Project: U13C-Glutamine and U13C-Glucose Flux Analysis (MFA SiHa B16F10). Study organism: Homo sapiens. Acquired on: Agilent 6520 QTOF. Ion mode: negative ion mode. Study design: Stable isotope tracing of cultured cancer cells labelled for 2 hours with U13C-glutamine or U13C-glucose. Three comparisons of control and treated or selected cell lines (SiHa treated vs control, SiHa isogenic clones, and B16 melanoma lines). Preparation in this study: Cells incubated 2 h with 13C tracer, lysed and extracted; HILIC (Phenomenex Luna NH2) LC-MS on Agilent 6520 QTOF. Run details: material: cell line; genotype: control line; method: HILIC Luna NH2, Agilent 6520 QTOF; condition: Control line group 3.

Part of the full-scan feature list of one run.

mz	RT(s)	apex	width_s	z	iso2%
285.099	75	4.7e3	108	-	-
325.022	117	4.2e3	19	-	-
232.925	118	1.6e4	21	-	-
286.912	118	4.2e3	23	1	51
286.913	119	4.5e3	12	1	47
186.973	132	6.3e3	31	-	-
473.218	135	1.0e4	29	1	-
449.346	136	4.3e3	28	-	-
205.159	139	5.7e3	29	1	-
389.319	139	4.1e3	26	-	-
445.186	144	1.6e4	27	1	8
628.512	147	3.5e3	15	1	24
477.374	148	3.5e3	19	1	-
625.504	148	3.5e3	12	1	24
59.015	149	1.1e4	36	-	-
701.586	149	3.4e3	13	1	-
551.343	150	4.7e3	11	-	-
405.156	151	1.9e4	13	1	13
239.059	151	1.8e4	11	1	13
165.041	151	1.6e4	10	1	-
313.078	151	1.4e4	11	1	20
641.570	151	5.4e3	11	1	29
297.048	151	4.1e3	9	-	-
281.248	151	3.8e3	20	1	-
211.079	152	9.5e3	11	-	-
285.098	152	6.8e3	14	1	-
599.231	152	5.9e3	16	1	24
441.132	152	5.2e3	19	1	47
292.891	152	4.2e3	5	1	-
93.035	152	4.2e3	12	-	-
149.008	152	4.1e3	10	-	-
253.217	152	3.7e3	14	1	-
465.166	152	3.5e3	9	1	-
956.974	152	3.3e3	22	-	-
965.999	153	7.1e3	21	1	22
331.267	153	5.6e3	10	1	9
233.153	153	4.5e3	10	1	-
217.036	153	3.3e3	10	-	-
119.036	154	2.0e4	457	1	-
996.010	154	1.1e4	22	1	5
235.180	154	3.6e3	9	-	-
264.160	155	3.3e4	11	1	-
271.100	155	1.1e4	14	1	8
391.288	155	7.7e3	42	-	-
552.332	157	6.8e3	17	-	-
602.344	157	4.9e3	14	-	-
540.347	157	4.8e3	13	-	-
628.359	157	3.5e3	14	1	-
554.345	158	6.8e4	14	1	-
580.361	158	3.0e4	14	1	-
584.364	158	1.2e4	16	1	10
480.309	158	7.8e3	15	1	-
526.315	158	3.8e3	15	1	-
582.375	159	5.5e4	15	1	-
556.332	159	1.6e4	15	1	19
569.359	159	7.7e3	18	1	-
568.363	159	5.8e3	16	-	-
508.339	159	5.3e3	16	1	-
437.267	159	4.4e3	17	1	-
566.360	159	3.6e3	17	-	-
409.237	160	6.0e3	19	1	-
134.047	160	5.0e3	14	-	-
435.251	160	3.5e3	17	1	-
541.336	161	3.4e3	18	-	-
388.155	162	1.6e4	16	-	-
597.387	164	3.8e3	17	-	-
389.159	165	4.6e3	16	1	-
283.030	168	5.6e3	79	-	-
215.033	171	1.0e4	95	1	-
223.050	174	1.5e4	113	-	-
489.277	174	5.9e3	16	1	-
473.282	175	9.9e3	16	1	8
217.031	175	3.8e3	13	-	-
421.226	178	2.0e4	15	1	9
248.972	178	5.5e3	43	-	-
733.547	179	3.6e3	17	1	41
791.487	180	7.2e3	17	-	-
817.503	180	4.0e3	17	-	-
217.033	180	3.5e3	54	-	-
759.561	181	4.3e3	14	1	-
221.052	182	4.0e4	115	-	-
465.304	183	1.9e4	18	1	-
792.491	183	3.6e3	19	-	-
793.501	184	1.2e4	19	1	-
293.179	185	5.7e3	16	1	13
819.518	186	4.6e4	18	1	-
462.298	188	9.7e3	19	1	-
769.502	189	7.7e3	33	1	-
339.199	189	7.1e3	17	1	8
717.470	189	6.1e3	20	1	-
795.516	190	1.1e4	23	1	-
464.313	190	9.7e3	18	-	-
743.486	190	7.9e3	19	1	-
480.309	191	2.1e4	18	1	-
436.283	191	1.5e4	18	1	-
821.531	192	2.5e4	20	1	-
478.293	192	1.7e4	19	1	-
325.184	193	1.5e4	15	1	7
265.147	193	1.3e4	16	-	-
452.278	193	1.0e4	18	-	-
745.502	194	8.4e4	21	1	-
771.517	195	4.3e4	19	1	-
797.532	196	2.1e4	20	1	-
311.168	196	1.3e4	16	1	-
823.543	196	6.2e3	26	-	-
759.519	201	1.2e4	20	1	-
297.153	201	4.3e3	18	-	-
734.492	201	3.3e3	24	-	-
723.500	206	3.4e3	34	-	-
773.534	207	2.9e5	20	1	13
305.010	207	3.7e3	56	-	-
209.083	208	4.3e3	18	-	-
719.486	209	1.9e4	35	1	-
368.113	209	3.3e3	45	-	-
693.469	211	4.0e3	24	-	-
799.547	212	2.1e4	23	1	-
725.506	212	5.1e3	22	1	-
513.318	213	4.9e3	19	-	-
207.137	213	3.8e3	18	-	-
762.526	214	1.3e4	68	-	-
327.233	214	1.0e4	20	-	-
763.553	214	7.3e3	35	-	-
722.501	214	5.0e3	43	-	-
761.570	215	1.4e4	27	-	-
329.248	215	4.7e3	20	-	-
764.534	215	4.5e3	22	1	32
789.548	216	4.3e3	29	-	-
733.504	217	3.6e3	36	-	-
303.232	218	5.5e3	19	1	-
787.548	218	4.7e3	24	-	-
368.116	218	3.9e3	33	-	-
366.109	219	4.5e3	71	-	-
367.104	220	1.7e4	75	-	-
469.346	220	1.1e4	20	-	-
788.545	220	8.8e3	28	-	-
305.248	220	3.5e3	20	-	-
283.264	221	9.5e4	20	1	3
281.248	222	5.0e4	20	1	-
372.127	222	3.2e4	80	-	-
467.330	222	7.8e3	21	1	-
269.247	222	4.2e3	18	1	-
559.208	223	1.1e4	76	-	-
558.210	223	4.1e3	75	-	-
373.125	224	1.1e5	80	-	-
187.007	226	1.8e4	16	1	6
441.315	227	1.0e4	21	1	-
736.507	227	9.1e3	58	1	-
751.528	227	6.9e3	45	1	-
279.232	227	6.2e3	21	-	-
255.233	228	1.1e5	20	1	3
369.120	228	6.5e3	72	-	-
753.537	229	1.8e4	23	-	-
779.554	229	5.4e3	30	1	-
747.517	230	8.0e4	45	1	17
721.500	230	7.4e3	72	-	-
727.521	230	4.2e3	28	-	-
750.528	231	1.5e4	27	-	-
734.529	231	5.0e3	28	1	-
686.475	231	4.1e3	29	-	-
754.541	232	7.3e3	25	1	20
283.160	232	6.7e3	23	-	-
374.136	233	1.4e4	78	-	-
253.217	233	1.2e4	22	1	-
212.088	233	4.1e3	46	-	-
310.150	234	4.0e4	47	1	-
131.090	234	3.9e4	50	-	-
698.556	234	7.7e3	25	1	-
299.135	234	3.3e3	26	-	-
241.217	235	5.2e3	24	1	-
304.051	235	4.9e3	51	-	-
113.024	235	4.4e3	80	-	-
776.549	236	2.1e4	33	1	-
316.170	237	3.4e5	46	-	-
801.562	237	1.3e4	34	1	27
763.546	237	5.1e3	6	-	-
312.163	237	4.6e3	41	-	-
509.288	238	1.5e4	27	1	-
131.042	238	3.3e3	39	-	-
130.087	240	5.3e5	51	-	-
380.152	240	4.6e3	52	-	-
317.173	241	2.6e4	47	-	-
511.301	241	4.0e3	28	1	-
227.201	242	1.3e4	24	-	-
381.151	243	6.5e3	54	-	-
100.031	243	4.8e3	83	-	-
855.504	243	4.2e3	22	1	-
375.140	244	2.6e4	62	1	-
315.166	244	1.9e4	47	-	-
318.174	244	7.2e3	48	-	-
881.519	244	4.1e3	26	1	-
181.071	245	2.1e4	76	-	-
761.544	248	4.7e3	27	-	-
367.027	248	4.4e3	93	-	-
483.272	248	4.3e3	27	-	-
132.092	248	3.8e3	50	-	-
288.052	248	3.8e3	101	-	-
161.045	248	3.5e3	54	-	-
379.145	249	2.0e5	59	-	-
883.534	249	3.5e4	23	1	-
565.228	249	2.2e4	57	-	-
